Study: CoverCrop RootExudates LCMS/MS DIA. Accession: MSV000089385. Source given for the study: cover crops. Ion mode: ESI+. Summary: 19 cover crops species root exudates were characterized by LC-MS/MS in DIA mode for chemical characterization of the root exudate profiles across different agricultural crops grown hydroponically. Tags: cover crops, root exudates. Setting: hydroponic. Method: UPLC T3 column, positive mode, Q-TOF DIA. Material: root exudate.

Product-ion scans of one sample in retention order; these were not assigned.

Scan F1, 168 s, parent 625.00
91.055 / 12
115.055 / 100
116.057 / 27
117.062 / 18
127.055 / 18
128.054 / 19
130.060 / 11
140.050 / 15
142.065 / 36
143.073 / 35
144.081 / 79
145.083 / 13
169.076 / 30
170.061 / 36
175.119 / 11
217.098 / 22
261.131 / 20
426.195 / 12

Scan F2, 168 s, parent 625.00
91.055 / 12
115.055 / 88
116.058 / 24
117.062 / 20
127.054 / 21
128.054 / 24
130.060 / 13
140.050 / 12
142.065 / 29
143.073 / 42
144.081 / 100
145.083 / 15
169.076 / 27
170.061 / 29
175.119 / 15
217.098 / 27
261.131 / 26
426.195 / 18

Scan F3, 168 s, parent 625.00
91.054 / 12
115.054 / 66
116.059 / 19
117.062 / 19
120.081 / 12
127.054 / 21
128.054 / 23
130.061 / 12
142.065 / 21
143.073 / 41
144.081 / 100
145.084 / 14
169.077 / 19
170.061 / 19
175.119 / 14
217.098 / 25
261.131 / 28
426.195 / 13

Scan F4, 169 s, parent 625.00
91.055 / 12
115.054 / 58
116.059 / 17
117.063 / 19
120.081 / 11
127.054 / 21
128.054 / 22
136.068 / 14
142.066 / 19
143.073 / 40
144.081 / 100
145.084 / 14
156.079 / 11
169.077 / 14
170.061 / 16
175.119 / 14
217.098 / 25
261.131 / 31

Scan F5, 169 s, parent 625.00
91.054 / 12
115.055 / 58
116.058 / 17
117.063 / 19
120.081 / 10
127.054 / 21
128.054 / 23
136.069 / 18
142.066 / 18
143.073 / 42
144.081 / 100
145.084 / 14
169.077 / 12
170.062 / 14
175.119 / 15
207.066 / 10
217.098 / 24
261.132 / 34

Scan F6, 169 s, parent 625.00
91.054 / 13
115.055 / 56
116.059 / 17
117.063 / 19
120.081 / 10
127.054 / 22
128.053 / 23
136.071 / 17
142.065 / 16
143.073 / 41
144.081 / 100
145.084 / 14
169.077 / 12
170.061 / 12
175.118 / 14
207.066 / 10
217.098 / 24
261.131 / 34

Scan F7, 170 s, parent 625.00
91.055 / 11
115.054 / 52
116.059 / 15
117.063 / 18
127.054 / 20
128.053 / 22
130.059 / 9
136.073 / 12
142.065 / 15
143.073 / 42
144.081 / 100
145.084 / 13
169.077 / 10
170.061 / 11
175.119 / 12
207.066 / 9
217.098 / 22
261.132 / 37

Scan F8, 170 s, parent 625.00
77.039 / 9
91.054 / 10
115.055 / 49
116.059 / 14
117.063 / 18
120.081 / 7
127.054 / 21
128.053 / 22
130.062 / 7
142.065 / 14
143.073 / 43
144.081 / 100
145.084 / 14
169.077 / 8
170.061 / 9
175.119 / 10
217.098 / 23
261.132 / 38

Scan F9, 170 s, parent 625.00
77.039 / 10
91.054 / 9
103.055 / 7
115.055 / 48
116.059 / 14
117.063 / 19
127.054 / 22
128.053 / 22
129.060 / 6
142.065 / 13
143.073 / 48
144.081 / 100
145.084 / 14
169.077 / 7
170.062 / 7
175.119 / 7
217.098 / 24
261.131 / 36

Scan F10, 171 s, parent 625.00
77.039 / 10
91.055 / 9
103.054 / 7
115.055 / 49
116.059 / 14
117.063 / 21
127.054 / 23
128.053 / 24
142.066 / 13
143.073 / 50
144.081 / 100
145.084 / 14
169.076 / 7
175.119 / 7
217.098 / 23
251.093 / 7
261.131 / 26
381.213 / 7

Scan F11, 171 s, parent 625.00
70.065 / 10
77.039 / 24
91.054 / 13
103.054 / 9
115.055 / 41
116.060 / 12
117.064 / 19
127.055 / 21
128.053 / 21
142.065 / 11
143.073 / 42
144.081 / 100
145.084 / 13
169.077 / 6
170.061 / 6
217.098 / 19
261.132 / 14
381.214 / 7

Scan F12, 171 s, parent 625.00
77.039 / 10
91.055 / 10
115.055 / 55
116.059 / 16
117.063 / 21
127.055 / 24
128.053 / 25
130.060 / 8
142.065 / 16
143.073 / 50
144.081 / 100
145.084 / 14
169.076 / 11
170.062 / 9
175.119 / 8
217.098 / 23
261.132 / 10
521.261 / 9

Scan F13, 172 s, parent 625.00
77.039 / 10
91.054 / 11
115.055 / 60
116.059 / 18
117.063 / 19
120.081 / 11
127.054 / 21
128.053 / 22
142.066 / 18
143.073 / 43
144.081 / 100
145.084 / 13
169.077 / 14
170.062 / 14
175.119 / 12
207.066 / 9
217.098 / 22
521.262 / 11

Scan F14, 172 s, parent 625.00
91.055 / 16
115.055 / 88
116.058 / 26
117.062 / 21
120.081 / 23
127.053 / 22
128.053 / 23
140.050 / 13
142.066 / 30
143.073 / 43
144.081 / 100
145.083 / 15
169.076 / 25
170.061 / 27
175.119 / 22
207.066 / 17
217.097 / 23
395.193 / 14

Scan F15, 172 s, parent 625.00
91.054 / 17
115.055 / 100
116.057 / 29
117.060 / 17
120.081 / 38
122.096 / 15
140.050 / 17
142.066 / 36
143.073 / 30
144.081 / 62
156.076 / 16
169.077 / 32
170.061 / 38
175.119 / 29
207.066 / 20
217.097 / 17
251.092 / 15
496.244 / 15

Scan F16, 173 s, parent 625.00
91.054 / 17
115.054 / 100
116.057 / 28
120.081 / 42
140.050 / 20
142.065 / 35
143.073 / 21
144.081 / 34
146.060 / 15
156.077 / 15
158.095 / 17
169.076 / 33
170.061 / 42
175.119 / 30
207.066 / 23
251.093 / 16
496.245 / 16
598.276 / 18

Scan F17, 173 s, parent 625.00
91.055 / 16
115.055 / 100
116.056 / 27
120.081 / 35
140.050 / 18
142.065 / 38
143.073 / 17
144.081 / 21
146.061 / 14
156.077 / 14
158.096 / 23
169.077 / 30
170.061 / 43
175.119 / 29
207.066 / 22
251.093 / 17
496.244 / 16
598.276 / 19

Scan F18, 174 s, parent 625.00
91.055 / 15
115.055 / 100
116.057 / 28
120.081 / 21
130.056 / 18
140.050 / 21
142.065 / 37
143.073 / 20
158.096 / 39
169.077 / 33
170.061 / 43
175.119 / 28
207.066 / 19
251.092 / 17
436.223 / 18
496.244 / 17
598.276 / 52
599.280 / 17

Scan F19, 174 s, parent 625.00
91.054 / 14
115.055 / 100
116.056 / 27
120.081 / 19
130.055 / 15
140.050 / 18
142.065 / 37
143.073 / 21
158.096 / 44
169.077 / 31
170.061 / 43
175.119 / 25
207.066 / 16
251.093 / 15
436.224 / 21
496.244 / 16
598.276 / 65
599.280 / 22

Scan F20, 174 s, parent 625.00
91.054 / 14
115.055 / 100
116.056 / 26
120.081 / 18
130.054 / 15
140.050 / 19
142.065 / 37
143.073 / 21
158.096 / 46
169.076 / 31
170.061 / 42
175.119 / 22
207.066 / 15
251.092 / 14
436.223 / 17
496.245 / 15
598.276 / 51
599.280 / 18

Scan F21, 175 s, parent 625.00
91.054 / 14
115.055 / 100
116.055 / 26
120.081 / 16
130.053 / 13
140.050 / 20
142.065 / 38
143.072 / 19
146.061 / 11
158.096 / 45
169.077 / 32
170.061 / 42
175.119 / 20
188.072 / 12
207.066 / 14
251.093 / 15
496.244 / 15
598.276 / 28

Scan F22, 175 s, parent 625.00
91.054 / 13
115.055 / 100
116.055 / 25
120.081 / 16
130.053 / 12
140.050 / 20
142.065 / 36
143.073 / 19
158.096 / 43
169.077 / 33
170.061 / 41
175.119 / 19
188.072 / 11
207.066 / 15
251.093 / 14
391.158 / 11
496.244 / 15
598.276 / 13

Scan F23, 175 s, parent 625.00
91.055 / 13
115.055 / 100
116.055 / 25
120.081 / 14
140.050 / 19
142.066 / 37
143.073 / 19
146.061 / 10
158.096 / 41
169.077 / 34
170.062 / 42
175.119 / 19
176.071 / 10
188.071 / 10
207.066 / 16
251.092 / 14
391.158 / 10
496.244 / 14

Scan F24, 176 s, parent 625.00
91.054 / 13
115.055 / 100
116.056 / 27
120.081 / 15
130.054 / 9
140.050 / 20
142.066 / 37
143.073 / 20
156.079 / 10
158.097 / 46
169.077 / 34
170.062 / 41
175.119 / 18
188.072 / 11
207.066 / 15
251.093 / 15
391.158 / 10
496.245 / 16

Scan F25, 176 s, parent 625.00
91.055 / 13
115.055 / 100
116.055 / 26
117.058 / 10
120.081 / 15
140.050 / 19
142.066 / 37
143.073 / 21
158.097 / 52
169.076 / 33
170.061 / 39
175.118 / 16
176.071 / 9
188.071 / 11
207.066 / 13
251.092 / 14
391.158 / 10
496.244 / 16

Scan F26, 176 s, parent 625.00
91.055 / 13
115.055 / 100
116.055 / 25
117.058 / 10
120.081 / 13
140.050 / 19
142.066 / 37
143.073 / 21
158.096 / 46
169.077 / 34
170.061 / 40
175.119 / 15
176.071 / 10
188.072 / 11
207.066 / 10
251.093 / 14
391.158 / 10
496.244 / 15

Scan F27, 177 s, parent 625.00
91.055 / 11
115.055 / 100
116.055 / 25
117.058 / 10
120.081 / 11
130.057 / 9
140.050 / 20
142.066 / 37
143.072 / 14
158.097 / 30
169.077 / 30
170.061 / 42
175.119 / 11
176.071 / 13
188.071 / 11
251.092 / 12
391.158 / 9
496.244 / 11

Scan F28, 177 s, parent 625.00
91.055 / 8
115.055 / 100
116.054 / 25
117.058 / 9
118.065 / 8
133.053 / 8
140.050 / 20
142.065 / 36
143.071 / 10
158.096 / 14
161.048 / 8
169.077 / 29
170.061 / 41
175.119 / 8
176.071 / 12
188.071 / 10
251.093 / 10
496.244 / 8

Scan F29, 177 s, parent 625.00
89.039 / 7
91.055 / 7
115.055 / 100
116.054 / 25
117.058 / 8
118.065 / 8
120.081 / 6
140.050 / 20
142.066 / 37
143.071 / 7
158.096 / 7
169.077 / 27
170.061 / 41
175.118 / 7
176.071 / 8
188.071 / 9
251.092 / 8
496.245 / 9

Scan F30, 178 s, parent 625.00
89.039 / 6
91.054 / 7
115.055 / 100
116.054 / 24
117.058 / 7
118.065 / 7
120.081 / 7
140.050 / 21
142.065 / 37
143.071 / 6
169.076 / 30
170.061 / 42
175.119 / 7
188.071 / 10
207.066 / 5
251.092 / 8
391.158 / 6
496.245 / 13

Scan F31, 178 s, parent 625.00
89.039 / 6
91.055 / 8
115.055 / 100
116.054 / 24
118.065 / 7
120.081 / 10
140.050 / 21
142.065 / 37
143.070 / 7
169.076 / 38
170.061 / 43
175.118 / 8
188.071 / 11
207.066 / 6
251.092 / 11
305.125 / 7
391.158 / 8
496.244 / 16

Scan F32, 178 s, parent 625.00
91.055 / 11
115.055 / 100
116.055 / 24
120.081 / 17
140.050 / 23
142.065 / 38
169.076 / 53
170.061 / 44
175.118 / 12
188.071 / 12
200.071 / 15
207.066 / 10
245.097 / 8
246.078 / 10
251.092 / 18
305.125 / 17
391.158 / 16
496.244 / 17

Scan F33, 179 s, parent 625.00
115.055 / 100
116.057 / 27
120.081 / 27
140.050 / 27
142.065 / 38
148.040 / 16
169.076 / 83
170.063 / 46
175.119 / 22
188.072 / 15
200.071 / 34
207.066 / 18
245.096 / 20
246.077 / 22
251.092 / 32
305.125 / 42
391.158 / 48
496.244 / 17

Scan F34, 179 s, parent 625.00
91.054 / 17
115.054 / 71
120.081 / 27
130.053 / 18
140.050 / 18
142.065 / 26
148.041 / 18
169.076 / 100
170.064 / 33
174.056 / 17
175.119 / 30
200.071 / 40
207.066 / 27
245.097 / 29
246.077 / 27
251.092 / 44
305.125 / 51
391.157 / 90

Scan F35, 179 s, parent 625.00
91.055 / 17
115.054 / 48
120.081 / 22
130.052 / 16
136.075 / 19
142.065 / 18
156.078 / 17
169.076 / 100
170.064 / 15
175.039 / 16
175.119 / 32
200.071 / 27
207.066 / 31
245.098 / 25
246.078 / 19
251.092 / 51
305.125 / 35
391.158 / 80

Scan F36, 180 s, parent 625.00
70.066 / 18
91.055 / 20
115.054 / 38
120.081 / 22
128.056 / 19
130.053 / 19
136.075 / 27
146.061 / 19
156.078 / 21
169.077 / 100
175.040 / 24
175.119 / 39
200.072 / 15
207.066 / 44
245.099 / 19
251.092 / 69
305.125 / 20
391.158 / 52

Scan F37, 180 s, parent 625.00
70.065 / 21
86.097 / 22
91.054 / 31
110.067 / 22
115.054 / 38
119.050 / 22
120.081 / 28
130.052 / 20
136.076 / 51
146.061 / 24
147.046 / 20
156.079 / 28
169.077 / 95
175.039 / 39
175.119 / 56
207.066 / 77
251.092 / 100
391.158 / 30

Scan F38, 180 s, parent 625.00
70.065 / 19
86.097 / 20
91.054 / 29
110.068 / 22
115.055 / 29
119.050 / 22
120.081 / 30
136.076 / 50
146.061 / 23
147.046 / 19
156.078 / 23
169.077 / 59
175.040 / 45
175.119 / 63
207.066 / 84
251.092 / 100
315.142 / 18
381.178 / 28

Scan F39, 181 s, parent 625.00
70.065 / 18
91.055 / 25
115.055 / 22
116.070 / 19
119.050 / 20
120.081 / 39
130.053 / 25
136.075 / 44
146.061 / 25
147.047 / 22
156.078 / 21
169.077 / 37
175.040 / 40
175.119 / 58
188.083 / 18
207.066 / 76
251.092 / 100
381.178 / 25

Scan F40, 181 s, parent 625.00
70.066 / 18
86.097 / 17
91.055 / 22
110.069 / 18
115.055 / 19
120.081 / 34
130.052 / 26
136.076 / 27
146.061 / 26
156.078 / 19
169.078 / 23
175.040 / 35
175.119 / 48
188.085 / 21
189.090 / 22
207.066 / 61
251.092 / 100
496.245 / 17

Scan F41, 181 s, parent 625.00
84.045 / 17
86.097 / 16
91.054 / 18
110.066 / 21
115.055 / 18
120.081 / 28
130.052 / 37
136.075 / 17
146.061 / 26
156.078 / 19
169.078 / 17
175.039 / 30
175.119 / 42
188.088 / 19
189.090 / 16
207.066 / 43
251.092 / 100
496.244 / 19

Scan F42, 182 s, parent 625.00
70.066 / 19
84.045 / 26
86.097 / 17
91.054 / 19
110.066 / 26
115.055 / 16
120.081 / 24
130.051 / 56
146.061 / 27
147.047 / 16
156.078 / 17
175.040 / 29
175.119 / 38
207.066 / 41
212.128 / 18
229.154 / 16
251.092 / 100
305.157 / 17

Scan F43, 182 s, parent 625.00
70.065 / 17
77.039 / 16
84.045 / 42
91.054 / 16
100.112 / 25
106.066 / 19
110.065 / 27
120.081 / 20
130.051 / 88
146.060 / 26
156.078 / 16
175.040 / 28
175.119 / 37
207.066 / 38
212.128 / 29
229.155 / 24
251.092 / 100
305.157 / 20

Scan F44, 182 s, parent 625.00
70.066 / 13
77.039 / 19
84.045 / 49
85.029 / 12
91.054 / 12
100.112 / 32
106.066 / 24
110.064 / 24
120.081 / 16
130.051 / 100
146.060 / 23
175.039 / 21
175.119 / 29
207.066 / 27
212.129 / 36
229.154 / 31
251.092 / 77
305.158 / 21

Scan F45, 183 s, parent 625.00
77.039 / 21
79.055 / 12
84.045 / 50
85.029 / 12
100.112 / 31
106.066 / 27
110.064 / 18
120.081 / 10
124.076 / 10
130.051 / 100
146.061 / 18
175.040 / 16
175.119 / 19
207.066 / 19
212.129 / 38
229.155 / 30
251.092 / 55
305.158 / 21

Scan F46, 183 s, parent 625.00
77.039 / 22
79.055 / 13
84.045 / 49
85.029 / 12
100.113 / 31
106.065 / 30
110.063 / 16
124.076 / 11
130.050 / 100
146.061 / 15
175.040 / 12
175.119 / 16
183.150 / 10
207.066 / 16
212.128 / 38
229.155 / 31
251.092 / 44
305.157 / 19

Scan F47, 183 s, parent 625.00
77.039 / 24
79.055 / 14
84.045 / 49
85.029 / 12
100.112 / 32
106.065 / 32
110.063 / 16
124.076 / 12
130.050 / 100
146.061 / 15
175.040 / 10
175.119 / 13
183.150 / 10
207.066 / 13
212.128 / 38
229.155 / 32
251.092 / 38
305.157 / 21

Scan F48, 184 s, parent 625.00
77.039 / 25
79.055 / 15
84.045 / 48
85.029 / 13
100.112 / 32
106.066 / 34
110.062 / 17
124.076 / 12
130.050 / 100
146.060 / 16
175.040 / 10
175.118 / 12
183.149 / 10
207.066 / 13
212.128 / 39
229.155 / 33
251.092 / 39
305.157 / 24

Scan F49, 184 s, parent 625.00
77.039 / 25
79.055 / 14
84.045 / 49
85.029 / 12
100.112 / 32
106.066 / 35
110.062 / 19
124.076 / 12
130.050 / 100
146.061 / 17
175.040 / 10
175.119 / 13
183.150 / 10
207.066 / 13
212.128 / 39
229.155 / 33
251.092 / 37
305.158 / 29

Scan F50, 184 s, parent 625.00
77.039 / 24
79.055 / 14
84.045 / 49
85.029 / 12
100.112 / 32
106.066 / 34
110.063 / 19
124.076 / 11
130.050 / 100
146.061 / 17
175.040 / 10
175.119 / 12
183.150 / 10
207.066 / 12
212.128 / 41
229.155 / 35
251.092 / 38
305.158 / 34

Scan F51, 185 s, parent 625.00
77.039 / 20
79.054 / 11
84.045 / 49
85.029 / 13
100.113 / 32
106.066 / 29
110.063 / 15
124.076 / 10
130.050 / 100
146.060 / 14
175.119 / 11
183.150 / 10
207.066 / 12
212.128 / 41
221.082 / 12
229.155 / 35
251.092 / 33
305.158 / 32

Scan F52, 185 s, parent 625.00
77.039 / 18
79.055 / 10
83.086 / 9
84.045 / 49
85.029 / 12
100.112 / 32
106.066 / 24
110.062 / 15
130.050 / 100
146.060 / 13
175.119 / 9
183.150 / 10
207.066 / 10
212.129 / 41
221.081 / 13
229.155 / 36
251.092 / 27
305.158 / 28

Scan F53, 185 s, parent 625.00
77.039 / 16
79.055 / 9
83.086 / 9
84.045 / 48
85.029 / 14
100.113 / 31
102.055 / 8
106.066 / 23
110.062 / 17
130.051 / 100
146.060 / 15
183.150 / 9
207.066 / 9
212.129 / 41
221.082 / 9
229.155 / 34
251.092 / 24
305.158 / 22

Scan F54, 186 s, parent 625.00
77.039 / 21
79.055 / 12
83.086 / 9
84.045 / 48
85.029 / 13
100.113 / 31
102.055 / 9
106.066 / 28
110.062 / 23
124.076 / 9
130.050 / 100
146.061 / 20
183.150 / 10
212.129 / 40
229.155 / 36
251.092 / 23
305.158 / 22
445.161 / 12

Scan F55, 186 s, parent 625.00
77.039 / 29
79.054 / 17
84.045 / 47
85.029 / 13
100.112 / 32
106.065 / 41
110.062 / 26
124.076 / 14
130.050 / 100
146.061 / 23
175.119 / 10
183.150 / 9
207.066 / 11
212.128 / 42
229.155 / 34
251.092 / 26
305.157 / 32
445.161 / 14

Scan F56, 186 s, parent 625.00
77.039 / 38
79.055 / 22
84.045 / 46
85.029 / 12
100.112 / 30
106.066 / 55
110.062 / 28
124.076 / 18
130.051 / 100
146.061 / 24
175.040 / 13
175.119 / 15
207.066 / 19
212.128 / 42
229.155 / 35
251.092 / 40
305.158 / 60
445.161 / 14

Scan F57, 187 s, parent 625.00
77.039 / 37
79.055 / 21
84.045 / 35
100.112 / 25
106.066 / 50
110.064 / 25
124.076 / 17
130.051 / 82
146.061 / 22
175.039 / 20
175.119 / 21
207.066 / 29
212.128 / 36
229.155 / 26
251.092 / 60
305.158 / 100
306.162 / 16
503.251 / 15

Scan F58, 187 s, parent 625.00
77.039 / 17
84.045 / 15
100.112 / 12
106.066 / 22
110.066 / 14
120.081 / 16
122.097 / 13
130.051 / 41
146.060 / 12
175.039 / 18
175.118 / 20
207.066 / 28
212.128 / 21
229.155 / 13
251.092 / 57
305.158 / 100
306.162 / 16
503.251 / 16

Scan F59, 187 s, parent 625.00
84.045 / 10
91.054 / 13
106.066 / 11
116.070 / 10
120.081 / 17
122.096 / 16
130.052 / 29
175.039 / 20
175.118 / 20
207.066 / 29
208.063 / 14
212.128 / 17
251.092 / 58
305.158 / 100
306.162 / 15
307.166 / 10
319.137 / 17
503.250 / 19

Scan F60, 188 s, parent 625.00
91.055 / 12
110.068 / 10
116.070 / 10
120.081 / 18
122.096 / 18
130.053 / 26
147.044 / 10
175.039 / 19
175.119 / 20
207.066 / 27
208.063 / 13
212.127 / 15
251.092 / 62
305.158 / 100
306.162 / 16
307.166 / 12
319.137 / 24
503.251 / 22

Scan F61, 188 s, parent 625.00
91.055 / 11
116.070 / 9
120.081 / 16
122.096 / 19
130.052 / 19
175.039 / 19
175.119 / 19
183.092 / 10
207.066 / 23
208.063 / 12
212.126 / 13
251.092 / 60
305.157 / 100
306.162 / 16
307.166 / 10
319.137 / 23
393.246 / 10
503.250 / 22

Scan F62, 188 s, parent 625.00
91.055 / 7
120.081 / 12
122.096 / 14
130.052 / 11
175.039 / 12
175.119 / 14
183.093 / 8
207.066 / 15
208.064 / 8
212.127 / 8
251.092 / 44
305.158 / 100
306.162 / 15
307.166 / 8
319.137 / 10
393.247 / 10
496.245 / 7
503.250 / 17

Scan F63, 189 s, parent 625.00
91.054 / 5
110.069 / 5
120.081 / 9
122.097 / 11
175.040 / 9
175.119 / 10
183.093 / 7
207.066 / 11
208.063 / 5
212.127 / 5
251.092 / 32
252.095 / 5
305.158 / 100
306.162 / 15
307.165 / 5
393.247 / 9
496.244 / 5
503.250 / 14

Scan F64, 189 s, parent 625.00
91.055 / 6
116.070 / 4
120.081 / 9
121.089 / 5
122.096 / 12
130.051 / 6
175.039 / 9
175.119 / 9
183.093 / 8
207.066 / 11
208.063 / 5
251.092 / 30
305.158 / 100
306.162 / 15
307.165 / 5
393.247 / 9
496.245 / 6
503.251 / 16

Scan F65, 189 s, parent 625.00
91.055 / 9
116.070 / 7
120.081 / 14
121.089 / 9
122.096 / 22
130.053 / 11
175.039 / 13
175.118 / 14
183.092 / 15
207.066 / 17
251.092 / 46
252.095 / 7
305.157 / 100
306.163 / 16
393.247 / 12
496.245 / 12
503.250 / 29
504.252 / 8

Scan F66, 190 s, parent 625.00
86.097 / 15
91.054 / 18
120.081 / 32
121.089 / 18
122.097 / 51
130.053 / 19
175.040 / 28
175.119 / 28
183.093 / 34
207.066 / 35
251.092 / 96
272.049 / 17
305.157 / 100
306.164 / 20
393.247 / 29
496.245 / 32
503.251 / 70
504.253 / 19

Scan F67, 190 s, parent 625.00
91.055 / 20
120.081 / 37
121.088 / 22
122.097 / 57
130.053 / 21
167.065 / 17
175.040 / 30
175.119 / 31
183.092 / 40
207.066 / 38
251.092 / 100
272.050 / 20
305.158 / 39
393.247 / 46
396.201 / 21
496.245 / 39
503.250 / 86
504.253 / 23

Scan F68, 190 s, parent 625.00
91.054 / 21
120.081 / 39
121.088 / 21
122.097 / 59
130.054 / 25
167.063 / 31
175.040 / 31
175.119 / 34
177.055 / 19
183.092 / 43
207.066 / 40
213.116 / 21
251.092 / 100
393.247 / 53
396.202 / 25
496.244 / 59
503.250 / 98
504.253 / 26

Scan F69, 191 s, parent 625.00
91.055 / 21
120.081 / 37
122.097 / 53
130.053 / 19
140.050 / 20
167.063 / 52
175.039 / 28
175.119 / 32
183.092 / 42
207.066 / 37
212.109 / 22
213.115 / 29
251.092 / 94
393.247 / 39
496.244 / 100
497.248 / 27
503.250 / 98
504.254 / 27

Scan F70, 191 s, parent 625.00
120.081 / 24
122.097 / 35
140.050 / 23
167.062 / 60
168.072 / 18
170.096 / 15
175.040 / 20
175.118 / 24
183.092 / 29
207.066 / 29
212.108 / 17
213.116 / 20
251.092 / 65
357.152 / 18
496.244 / 100
497.247 / 29
503.250 / 72
504.253 / 19

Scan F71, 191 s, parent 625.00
91.054 / 16
120.081 / 25
122.096 / 39
140.050 / 37
167.062 / 96
168.072 / 25
170.095 / 23
175.039 / 22
175.119 / 25
183.092 / 29
207.066 / 32
213.116 / 16
251.092 / 70
357.152 / 24
496.244 / 100
497.248 / 29
503.250 / 76
504.253 / 20

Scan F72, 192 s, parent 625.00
91.055 / 12
120.081 / 16
122.097 / 31
140.050 / 38
167.061 / 100
168.071 / 22
170.095 / 18
175.040 / 16
175.119 / 17
183.092 / 24
185.072 / 10
207.066 / 24
251.092 / 51
357.152 / 14
496.245 / 49
497.247 / 14
503.250 / 56
504.253 / 15

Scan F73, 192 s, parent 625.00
91.054 / 9
115.054 / 8
120.081 / 12
122.097 / 24
140.050 / 40
167.061 / 100
168.069 / 20
170.095 / 12
175.039 / 13
175.118 / 13
177.055 / 8
183.092 / 25
185.071 / 10
207.066 / 18
251.092 / 39
496.244 / 22
503.250 / 41
504.253 / 12

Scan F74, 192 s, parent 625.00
91.055 / 8
115.054 / 9
120.081 / 9
122.097 / 20
140.050 / 39
167.061 / 100
168.068 / 18
169.077 / 8
170.094 / 8
175.040 / 12
175.119 / 11
183.092 / 29
185.072 / 10
207.066 / 20
251.092 / 35
496.245 / 10
503.251 / 35
504.254 / 10
